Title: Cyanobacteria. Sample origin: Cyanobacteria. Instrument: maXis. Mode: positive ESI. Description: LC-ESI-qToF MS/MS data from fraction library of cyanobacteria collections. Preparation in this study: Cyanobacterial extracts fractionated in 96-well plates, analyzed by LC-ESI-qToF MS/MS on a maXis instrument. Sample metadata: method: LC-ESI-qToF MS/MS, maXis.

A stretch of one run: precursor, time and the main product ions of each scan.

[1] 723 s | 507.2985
171.0611 : 0.322
221.9802 : 0.322
227.2430 : 0.370
231.1087 : 0.274
243.1180 : 0.541
245.0803 : 0.301
246.1030 : 0.315
302.9790 : 0.308
371.1837 : 0.363
380.1531 : 0.363
394.8867 : 0.281
421.2321 : 0.274
423.2354 : 0.349
437.2306 : 1.000
440.1661 : 0.479
441.2931 : 0.315
504.4204 : 0.301
504.5545 : 0.322
505.1913 : 0.335
505.3004 : 0.335
505.3396 : 0.520
505.3794 : 0.376

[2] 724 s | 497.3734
90.9746 : 0.063
158.9623 : 0.328
189.1040 : 0.063
199.1014 : 0.077
219.0975 : 0.617
220.0981 : 0.101
221.0977 : 0.063
226.9505 : 1.000
227.9624 : 0.064
265.9645 : 0.066
270.3105 : 0.062
294.9410 : 0.077
333.1224 : 0.059
343.1354 : 0.067
362.9294 : 0.222
430.9189 : 0.075
455.3112 : 0.120
458.9463 : 0.081
494.5645 : 0.094
495.2430 : 0.082
495.2823 : 0.077
495.3666 : 0.077

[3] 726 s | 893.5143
122.0991 : 0.062
129.9875 : 0.073
136.1100 : 0.059
150.1328 : 0.067
221.0353 : 0.062
226.9488 : 0.165
243.1030 : 0.059
265.2443 : 0.058
280.2425 : 0.068
283.2648 : 0.058
303.1613 : 0.059
356.0389 : 0.060
539.2408 : 1.000
540.0837 : 0.081
540.2431 : 0.379
541.2407 : 0.118
611.3121 : 0.065
757.5799 : 0.076
826.8552 : 0.062
889.5687 : 0.060
891.5253 : 0.083
891.6888 : 0.073

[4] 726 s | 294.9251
96.0787 : 0.055
125.0962 : 0.051
142.1169 : 0.057
158.9646 : 0.289
160.1329 : 0.314
160.9720 : 0.065
161.0830 : 0.065
161.1378 : 0.094
196.8672 : 0.049
226.9502 : 1.000
265.2151 : 0.048
280.2258 : 0.069
292.1195 : 0.057
292.2284 : 0.057
293.1408 : 0.038
293.2074 : 0.073
293.2389 : 0.177

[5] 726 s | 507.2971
92.9838 : 0.288
174.1399 : 0.308
184.0680 : 0.322
197.9714 : 0.267
223.0721 : 0.294
230.9285 : 0.308
231.0888 : 0.308
306.8897 : 0.315
417.2352 : 0.322
437.0202 : 0.294
437.2291 : 1.000
438.2419 : 0.308
439.1440 : 0.274
440.1589 : 0.274
461.2245 : 0.294
466.4951 : 0.342
494.6015 : 0.274
504.3417 : 0.274
504.4107 : 0.274
504.5121 : 0.281
505.3828 : 0.541
505.5211 : 0.534

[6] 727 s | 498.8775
90.9763 : 0.067
158.9622 : 0.328
184.8839 : 0.065
219.0995 : 0.062
226.9510 : 1.000
227.9535 : 0.122
294.9287 : 0.078
301.2346 : 0.089
309.2047 : 0.058
342.1587 : 0.061
362.9241 : 0.132
417.2389 : 0.058
430.9124 : 0.064
443.0171 : 0.060
455.3138 : 0.084
455.3448 : 0.126
467.5007 : 0.061
496.3165 : 0.064
496.5097 : 0.058
496.8297 : 0.077
497.2195 : 0.079
497.3148 : 0.064

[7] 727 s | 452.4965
113.1331 : 0.900
182.8928 : 0.700
213.0685 : 0.617
242.2803 : 0.633
247.1178 : 0.667
256.3030 : 1.000
317.2114 : 0.617
317.9135 : 0.633
367.1765 : 0.667
368.1111 : 0.850
371.1636 : 0.817
381.2935 : 0.667
383.2060 : 0.533
385.1767 : 0.667
398.2495 : 0.717
409.4644 : 0.633
413.2687 : 0.717
414.2734 : 0.617
449.2154 : 0.767
449.3546 : 0.667
450.1997 : 0.583

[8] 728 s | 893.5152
226.9521 : 0.052
243.9412 : 0.044
298.0422 : 0.040
362.9224 : 0.074
428.2370 : 0.053
430.9074 : 0.060
538.2303 : 0.060
539.2410 : 1.000
540.2423 : 0.406
540.3178 : 0.040
541.2476 : 0.104
570.2532 : 0.074
583.2264 : 0.054
615.2492 : 0.105
616.2607 : 0.114
634.8765 : 0.046
758.8656 : 0.046
890.6190 : 0.057
890.6776 : 0.045
891.5793 : 0.048
891.6491 : 0.074
891.6906 : 0.089

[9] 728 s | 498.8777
158.9616 : 0.299
165.0872 : 0.055
181.0866 : 0.063
225.0286 : 0.068
226.9506 : 1.000
228.9584 : 0.128
254.2941 : 0.085
275.1136 : 0.054
294.9366 : 0.102
362.9244 : 0.226
363.9206 : 0.087
364.9233 : 0.058
411.1493 : 0.063
413.8931 : 0.069
455.1327 : 0.056
455.3139 : 0.200
456.3202 : 0.062
460.8997 : 0.075
463.2776 : 0.085
477.3954 : 0.055
496.8297 : 0.065
497.3367 : 0.093

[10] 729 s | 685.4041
122.0977 : 0.111
147.1222 : 0.109
157.1230 : 0.101
158.9616 : 0.094
225.0406 : 0.092
226.9499 : 0.197
257.0905 : 0.133
282.9534 : 0.090
303.1543 : 0.105
317.2719 : 0.092
341.0190 : 0.083
379.9198 : 0.094
430.1183 : 0.098
469.9692 : 0.098
549.9677 : 0.090
587.7542 : 0.090
619.4011 : 0.086
651.7711 : 0.107
657.5744 : 0.083
681.1748 : 0.114
683.4315 : 1.000
683.6852 : 0.131

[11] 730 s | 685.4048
159.9663 : 0.076
225.1211 : 0.075
226.9510 : 0.069
235.2386 : 0.066
304.0070 : 0.070
314.2209 : 0.072
325.0301 : 0.082
351.1565 : 0.066
353.0306 : 0.067
380.8859 : 0.078
421.2844 : 0.076
463.3075 : 0.084
530.4631 : 0.070
552.3638 : 0.069
573.4823 : 0.067
585.3400 : 0.076
620.3917 : 0.070
642.5189 : 0.073
665.9269 : 0.090
681.4108 : 0.067
682.5358 : 0.081
683.4316 : 1.000

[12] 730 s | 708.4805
158.9628 : 0.097
226.9457 : 0.099
226.9727 : 0.165
265.9597 : 0.252
432.9143 : 0.182
439.2014 : 0.225
495.2640 : 1.000
495.3760 : 0.097
496.2695 : 0.363
547.3811 : 0.107
551.3272 : 0.377
552.3317 : 0.396
553.3242 : 0.134
554.3388 : 0.099
607.3843 : 0.130
607.4221 : 0.142
640.4327 : 0.117
643.5128 : 0.107
644.3560 : 0.099
663.4553 : 0.555
664.4551 : 0.625
706.1213 : 0.181

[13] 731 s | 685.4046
122.0945 : 0.073
158.9862 : 0.073
226.9502 : 0.176
258.9341 : 0.071
271.0823 : 0.079
277.1398 : 0.071
343.0141 : 0.078
349.2684 : 0.075
362.9442 : 0.084
385.2390 : 0.078
437.2899 : 0.092
466.9672 : 0.081
497.4411 : 0.083
617.3075 : 0.076
636.4003 : 0.075
664.4638 : 0.092
664.9870 : 0.075
665.4559 : 0.079
670.9673 : 0.087
681.3972 : 0.102
682.6133 : 0.087
683.4296 : 1.000

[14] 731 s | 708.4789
158.9641 : 0.103
226.9536 : 0.121
268.9703 : 0.083
284.8404 : 0.085
300.9734 : 0.105
309.2709 : 0.076
359.2252 : 0.085
439.2010 : 0.332
469.9255 : 0.106
495.2645 : 1.000
496.2684 : 0.417
497.2735 : 0.088
551.3288 : 0.374
552.3275 : 0.279
607.3915 : 0.269
608.3904 : 0.183
625.4410 : 0.078
639.4038 : 0.088
663.4480 : 0.671
664.4476 : 0.304
664.6056 : 0.081
665.4554 : 0.176

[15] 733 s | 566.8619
158.9628 : 0.254
226.9496 : 1.000
228.9545 : 0.096
245.1973 : 0.102
254.2772 : 0.172
265.9678 : 0.182
282.3130 : 0.092
283.3118 : 0.135
294.9388 : 0.114
308.3017 : 0.088
362.9246 : 0.446
363.9311 : 0.092
430.9099 : 0.254
498.9127 : 0.115
510.5686 : 0.094
520.5762 : 0.125
523.3369 : 0.090
524.5756 : 0.119
544.7709 : 0.096
563.8577 : 0.088
564.6048 : 0.256
565.3245 : 0.145

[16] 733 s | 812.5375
122.0986 : 0.066
129.9938 : 0.074
135.0985 : 0.068
150.1271 : 1.000
151.1299 : 0.243
158.9623 : 0.093
193.1158 : 0.071
193.1960 : 0.075
205.0850 : 0.092
226.9487 : 0.154
266.9828 : 0.074
312.2549 : 0.070
392.2203 : 0.064
399.2415 : 0.064
535.2859 : 0.083
555.4053 : 0.068
605.2397 : 0.066
678.8945 : 0.071
722.4695 : 0.079
778.5179 : 0.089
809.5783 : 0.133
810.5692 : 0.090

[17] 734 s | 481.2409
70.0178 : 0.579
141.1268 : 0.474
144.0729 : 0.537
217.1033 : 0.474
226.1156 : 0.421
226.9481 : 0.769
261.1313 : 0.610
333.2116 : 0.442
346.0515 : 0.410
389.2160 : 0.484
399.2418 : 0.474
413.2638 : 0.505
434.2904 : 0.389
441.2948 : 1.000
442.3189 : 0.621
447.9291 : 0.410
455.5236 : 0.389
461.2870 : 0.421
478.4857 : 0.400
478.5292 : 0.516
479.3810 : 0.495
479.4567 : 0.432

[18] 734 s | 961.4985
189.1305 : 0.114
216.9201 : 0.108
226.9470 : 0.309
265.9713 : 0.102
302.1842 : 0.121
329.2358 : 0.102
331.2243 : 0.119
365.2225 : 0.108
427.1512 : 0.108
487.6994 : 0.119
539.2377 : 1.000
540.2437 : 0.189
542.3129 : 0.106
583.2318 : 0.102
680.3058 : 0.123
682.3779 : 0.133
893.5558 : 0.326
894.5555 : 0.121
915.5247 : 0.155
916.5388 : 0.191
959.4973 : 0.117
959.6434 : 0.119

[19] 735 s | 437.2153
177.1586 : 0.576
184.8862 : 0.459
215.0620 : 0.494
216.9188 : 0.447
217.9192 : 0.518
227.1910 : 0.459
232.9823 : 0.694
286.3092 : 0.659
300.9624 : 1.000
302.1809 : 0.612
315.1130 : 0.565
320.8656 : 0.576
367.0691 : 0.506
371.1568 : 0.683
372.1525 : 0.482
374.2664 : 0.482
395.3754 : 0.506
430.9346 : 0.459
434.2834 : 0.906
434.4233 : 0.624
435.2403 : 0.741
435.2858 : 0.694

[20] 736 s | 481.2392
173.0725 : 0.221
226.9439 : 0.232
228.2689 : 0.254
245.9584 : 0.359
270.9803 : 0.265
275.1194 : 0.199
275.1624 : 0.243
312.0162 : 0.249
362.9146 : 0.221
399.1863 : 0.271
413.2608 : 0.215
441.2969 : 1.000
442.2909 : 0.613
463.3406 : 0.204
478.1073 : 0.210
478.3902 : 0.238
478.5103 : 0.348
479.0954 : 0.215
479.1988 : 0.199
479.2682 : 0.188
479.5397 : 0.221

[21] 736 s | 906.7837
136.1189 : 0.114
158.9659 : 0.181
226.9497 : 1.000
265.9632 : 0.154
283.2556 : 0.118
295.9499 : 0.187
357.1951 : 0.243
362.9233 : 0.147
382.3113 : 0.122
461.0565 : 0.110
498.8907 : 0.201
608.2936 : 0.125
634.8724 : 0.156
702.8604 : 0.147
741.8831 : 0.114
770.8469 : 0.149
781.6024 : 0.195
782.0757 : 0.125
897.6121 : 0.125
903.5566 : 0.355
903.6689 : 0.125
904.5625 : 0.282

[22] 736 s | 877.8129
215.1308 : 0.062
217.1027 : 0.139
226.9494 : 0.116
498.8952 : 0.044
533.2487 : 0.117
534.2558 : 0.274
535.2594 : 0.294
536.2631 : 0.121
562.2339 : 0.052
583.9434 : 0.043
592.2563 : 0.058
593.2726 : 0.253
594.2780 : 0.760
595.2780 : 0.664
596.2819 : 0.198
597.2800 : 0.085
605.8855 : 0.048
813.5161 : 0.043
872.5778 : 0.055
873.5778 : 1.000
874.5770 : 0.837
875.5799 : 0.176

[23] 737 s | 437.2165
129.9849 : 0.512
133.0859 : 0.487
156.9880 : 0.475
165.0102 : 0.500
167.0045 : 0.487
178.0814 : 0.487
184.8917 : 0.637
226.9483 : 0.588
255.7105 : 0.575
300.9566 : 0.588
301.1754 : 0.787
320.8641 : 0.512
371.8303 : 0.500
374.2012 : 0.463
374.2281 : 0.550
375.1986 : 0.500
390.8470 : 0.575
415.0587 : 0.562
434.1416 : 0.650
434.2873 : 1.000
434.7761 : 0.738
435.2214 : 0.812

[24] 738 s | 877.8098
217.1069 : 0.077
226.9503 : 0.056
265.9613 : 0.055
430.9217 : 0.095
461.2206 : 0.079
487.2606 : 0.038
498.8972 : 0.044
533.2523 : 0.050
534.2542 : 0.166
535.2587 : 0.373
536.2637 : 0.154
592.2695 : 0.079
593.2716 : 0.313
594.2758 : 0.653
595.2824 : 0.454
596.2819 : 0.300
597.2852 : 0.075
741.8801 : 0.043
872.5686 : 0.041
873.5784 : 1.000
874.5776 : 0.655
875.5897 : 0.284

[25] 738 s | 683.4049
150.1221 : 0.433
158.9670 : 0.441
207.1303 : 0.346
214.1555 : 0.457
226.9481 : 1.000
243.9405 : 0.346
249.1481 : 0.402
271.0818 : 0.386
276.9970 : 0.409
291.1639 : 0.354
307.1049 : 0.402
316.2017 : 0.417
325.0616 : 0.378
379.9264 : 0.409
451.2619 : 0.402
597.3398 : 0.362
658.0777 : 0.354
663.4516 : 0.504
664.4595 : 0.346
665.4581 : 0.370
681.3948 : 0.527
681.4896 : 0.346

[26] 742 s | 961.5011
158.9741 : 0.072
216.9183 : 0.068
430.9147 : 0.120
487.2668 : 0.068
539.2413 : 1.000
540.2466 : 0.470
541.2418 : 0.148
561.2342 : 0.157
562.2257 : 0.078
604.9787 : 0.078
605.2090 : 0.104
615.2642 : 0.138
616.2540 : 0.080
620.2418 : 0.110
828.8068 : 0.087
882.4387 : 0.072
893.5590 : 0.345
894.5647 : 0.236
896.5609 : 0.079
915.5391 : 0.255
916.5428 : 0.240
959.7147 : 0.082

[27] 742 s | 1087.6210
163.8729 : 0.055
217.1044 : 1.000
218.1116 : 0.159
219.1124 : 0.063
221.1184 : 0.059
226.9536 : 0.125
226.9791 : 0.063
267.1046 : 0.065
296.9480 : 0.065
308.8416 : 0.059
311.9297 : 0.067
459.3086 : 0.057
469.9139 : 0.053
533.3595 : 0.057
540.2505 : 0.074
551.3412 : 0.056
566.9176 : 0.059
615.2571 : 0.085
893.5484 : 0.063
894.5510 : 0.078
947.8340 : 0.054
1085.7213 : 0.058

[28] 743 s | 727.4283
184.8919 : 0.322
224.9507 : 0.315
226.9526 : 0.832
290.1806 : 0.336
291.2356 : 0.280
318.2042 : 0.301
362.9188 : 0.329
379.9192 : 0.294
445.1886 : 0.322
456.8247 : 0.329
557.2791 : 0.308
577.3043 : 0.301
601.2342 : 0.294
662.6187 : 0.287
668.4855 : 0.497
672.3027 : 0.343
685.3343 : 0.308
685.4250 : 1.000
686.4386 : 0.518
688.4421 : 0.343
724.5070 : 0.371
725.4017 : 0.427

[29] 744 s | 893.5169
538.2340 : 0.027
539.2412 : 1.000
540.2442 : 0.325
541.2457 : 0.065
615.2549 : 0.034

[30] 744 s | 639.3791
130.1573 : 0.534
201.0705 : 0.409
226.9541 : 0.477
227.9503 : 0.511
245.0917 : 0.455
268.2916 : 0.466
283.2594 : 0.863
302.1808 : 0.591
311.3006 : 0.625
371.1705 : 0.511
377.2399 : 0.455
437.1395 : 0.455
438.2884 : 0.488
463.1350 : 0.432
503.2168 : 0.477
507.2282 : 0.420
555.2043 : 0.488
569.3096 : 1.000
570.3073 : 0.988
635.9227 : 0.705
637.3566 : 0.534
637.4004 : 0.693

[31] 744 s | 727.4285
226.9495 : 1.000
244.1239 : 0.473
299.1863 : 0.495
305.1799 : 0.473
320.9709 : 0.484
333.2434 : 0.463
351.2301 : 0.570
426.1035 : 0.473
457.0580 : 0.463
496.3715 : 0.645
630.3907 : 0.473
638.4388 : 0.495
639.3943 : 0.506
657.3671 : 0.495
658.3553 : 0.527
671.5848 : 0.548
685.4391 : 0.688
687.4323 : 0.463
723.2887 : 0.495
723.4278 : 0.527
723.5135 : 0.538
725.4231 : 0.656

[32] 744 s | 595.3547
90.9837 : 0.489
122.0987 : 0.454
129.9826 : 0.523
150.1318 : 0.614
158.9659 : 0.477
191.0260 : 0.523
226.9507 : 1.000
268.2949 : 0.511
282.3066 : 0.500
340.3634 : 0.534
341.2238 : 0.568
362.9259 : 0.796
403.1952 : 0.466
512.2142 : 0.466
525.2794 : 0.705
562.8721 : 0.500
569.3146 : 0.568
583.3810 : 0.489
587.4149 : 0.477
587.5162 : 0.466
591.3224 : 0.648
593.2703 : 0.477

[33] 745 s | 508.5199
155.0705 : 0.571
218.0690 : 0.461
232.0872 : 0.461
270.9869 : 0.472
272.1443 : 0.549
282.3238 : 0.472
284.2727 : 0.450
284.2996 : 0.472
354.8188 : 0.582
387.3500 : 0.494
417.2339 : 0.472
438.2467 : 0.450
441.2985 : 0.659
460.2153 : 0.736
466.5066 : 0.517
469.3341 : 0.538
471.1073 : 0.517
480.5509 : 0.461
492.5447 : 0.648
493.2161 : 0.637
505.3151 : 1.000
506.2787 : 0.483

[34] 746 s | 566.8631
158.9640 : 0.532
159.9712 : 0.131
161.0146 : 0.151
213.1149 : 0.113
226.9497 : 1.000
294.9377 : 0.230
304.9754 : 0.125
339.3856 : 0.157
362.9263 : 0.834
363.9310 : 0.189
401.9384 : 0.122
425.2422 : 0.151
430.9091 : 0.651
458.9492 : 0.113
498.9077 : 0.157
520.5973 : 0.131
521.5783 : 0.125
535.3357 : 0.125
564.3327 : 0.134
564.6047 : 0.241
565.2167 : 0.137
565.3505 : 0.125

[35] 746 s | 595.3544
149.0225 : 0.419
156.0721 : 0.428
177.1138 : 0.381
183.0946 : 0.419
226.9471 : 0.657
309.3130 : 0.419
325.0549 : 0.438
349.1755 : 0.400
362.9189 : 0.562
387.3193 : 0.400
441.3099 : 0.467
495.2382 : 0.419
506.3512 : 0.419
525.2822 : 1.000
526.2886 : 0.514
545.3158 : 0.448
576.5898 : 0.428
576.6545 : 0.504
593.2748 : 0.666
593.3491 : 0.581
593.5164 : 0.409
593.6577 : 0.381

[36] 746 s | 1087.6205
135.0002 : 0.068
215.1207 : 0.068
217.1041 : 1.000
218.1088 : 0.202
220.1072 : 0.062
226.9505 : 0.137
270.9775 : 0.075
302.2090 : 0.061
337.0073 : 0.064
337.8552 : 0.068
362.9274 : 0.142
431.9270 : 0.062
461.2495 : 0.061
539.2466 : 0.145
540.2448 : 0.072
566.8950 : 0.061
567.3567 : 0.061
587.4738 : 0.079
615.2616 : 0.066
617.2532 : 0.064
893.5457 : 0.105
895.5608 : 0.062

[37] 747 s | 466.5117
127.1449 : 0.180
129.9873 : 0.393
149.0346 : 0.180
172.1160 : 0.205
192.0036 : 0.210
226.9483 : 0.286
242.2713 : 0.197
243.9533 : 0.180
247.0926 : 0.197
265.9627 : 0.667
293.1775 : 0.192
296.3371 : 0.222
385.1920 : 0.239
421.3533 : 0.184
463.2704 : 0.654
463.3006 : 1.000
463.7746 : 0.376
464.2024 : 0.184
464.2334 : 0.210
464.2734 : 0.432
464.3031 : 0.329
464.5170 : 0.295

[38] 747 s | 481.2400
129.9896 : 0.831
147.0737 : 0.797
162.9390 : 0.627
226.9514 : 0.678
228.0708 : 0.695
256.2630 : 0.712
257.2708 : 0.763
284.2932 : 1.000
285.2938 : 0.644
289.1106 : 0.712
311.3106 : 0.763
327.1926 : 0.610
342.2725 : 0.712
375.1989 : 0.695
377.1901 : 0.594
403.3116 : 0.627
411.1164 : 0.780
419.2242 : 0.594
441.2993 : 0.644
445.2851 : 0.627
478.5323 : 0.678
479.2439 : 0.763

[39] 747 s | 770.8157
158.9614 : 0.095
226.9496 : 1.000
258.1599 : 0.106
269.1921 : 0.085
312.1536 : 0.085
362.9266 : 0.260
430.9116 : 0.178
482.9359 : 0.087
498.9013 : 0.319
566.8926 : 0.139
568.9167 : 0.104
634.5295 : 0.078
634.8758 : 0.263
636.8922 : 0.091
651.8463 : 0.087
700.5221 : 0.080
701.3933 : 0.082
702.3716 : 0.102
702.8597 : 0.132
704.5669 : 0.085
767.8977 : 0.082
768.8683 : 0.082

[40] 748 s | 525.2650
122.0967 : 0.221
130.1620 : 0.253
150.1320 : 0.333
184.9054 : 0.230
226.1788 : 0.183
226.9544 : 0.197
243.1677 : 0.183
256.2554 : 0.188
320.8644 : 0.188
325.0598 : 0.202
341.2500 : 0.272
388.8595 : 0.578
437.2358 : 0.216
480.5114 : 1.000
481.4243 : 0.202
481.5161 : 0.249
482.5288 : 0.221
483.5350 : 0.216
522.5949 : 0.718
523.2816 : 0.291
523.4203 : 0.188
523.6021 : 0.549

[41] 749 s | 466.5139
156.0750 : 0.219
158.9629 : 0.285
202.9916 : 0.230
214.2439 : 0.152
222.1670 : 0.199
226.9519 : 1.000
227.1650 : 0.152
242.2872 : 0.156
243.9422 : 0.156
265.9600 : 0.707
279.1548 : 0.144
299.2013 : 0.191
362.9239 : 0.168
396.9412 : 0.191
431.2751 : 0.164
463.1756 : 0.234
463.2955 : 0.473
463.7771 : 0.578
463.8395 : 0.148
464.2986 : 0.289
464.5125 : 0.266
464.7838 : 0.234

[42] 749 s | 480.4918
158.0923 : 0.500
186.1851 : 0.413
231.0770 : 0.446
243.2926 : 0.467
243.9323 : 0.467
256.2613 : 0.848
256.9665 : 0.424
299.3218 : 0.424
309.1353 : 0.391
340.3511 : 0.424
349.1764 : 0.457
425.2105 : 0.391
434.1888 : 0.489
437.2829 : 0.544
441.2924 : 1.000
442.2939 : 0.424
477.3396 : 0.533
478.2442 : 0.380
478.3249 : 0.326
478.5271 : 0.380

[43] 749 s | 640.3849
136.1101 : 0.430
184.8924 : 0.351
199.0902 : 0.403
215.8076 : 0.351
218.1551 : 0.351
226.9495 : 1.000
252.2680 : 0.482
283.2652 : 0.412
349.2025 : 0.430
435.1636 : 0.403
464.2767 : 0.500
499.3747 : 0.386
500.8964 : 0.430
523.4095 : 0.359
569.3170 : 0.544
572.3832 : 0.386
598.5120 : 0.342
637.3895 : 0.368
637.4767 : 0.430
637.6425 : 0.482
638.3040 : 0.456
638.6210 : 0.728

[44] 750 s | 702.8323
150.1278 : 0.102
158.9636 : 0.666
197.9720 : 0.102
226.9530 : 0.870
244.9312 : 0.094
257.1072 : 0.084
287.1430 : 0.082
289.2506 : 0.100
294.9436 : 0.170
327.1653 : 0.114
362.9299 : 0.154
402.0997 : 0.084
427.3431 : 0.090
430.9142 : 1.000
431.9206 : 0.094
445.8247 : 0.112
507.3029 : 0.088
566.8872 : 0.196
567.8805 : 0.092
568.8908 : 0.092
699.4252 : 0.138
700.3996 : 0.142

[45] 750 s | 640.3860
130.1603 : 0.814
195.1630 : 0.671
224.2391 : 0.643
226.9471 : 0.628
230.9957 : 1.000
232.9733 : 0.557
255.2253 : 0.614
262.0952 : 0.586
281.1399 : 0.729
283.2669 : 0.571
362.9249 : 0.657
364.9358 : 0.686
372.9803 : 0.671
381.2289 : 0.628
430.9174 : 0.571
437.2503 : 0.700
495.8958 : 0.671
504.9351 : 0.671
515.9117 : 0.600
556.2112 : 0.543
557.3568 : 0.743
566.9089 : 0.628

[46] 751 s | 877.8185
158.9631 : 0.037
226.9523 : 0.074
370.1921 : 0.038
435.2390 : 0.039
460.2192 : 0.041
462.2369 : 0.065
533.2550 : 0.125
534.2612 : 0.217
535.2614 : 0.272
536.2614 : 0.087
592.2707 : 0.086
593.2705 : 0.248
594.2776 : 0.669
595.2833 : 0.476
596.2889 : 0.375
605.9080 : 0.049
741.8632 : 0.040
872.5811 : 0.058
873.5815 : 1.000
873.7045 : 0.051
874.5859 : 0.529
875.5853 : 0.119
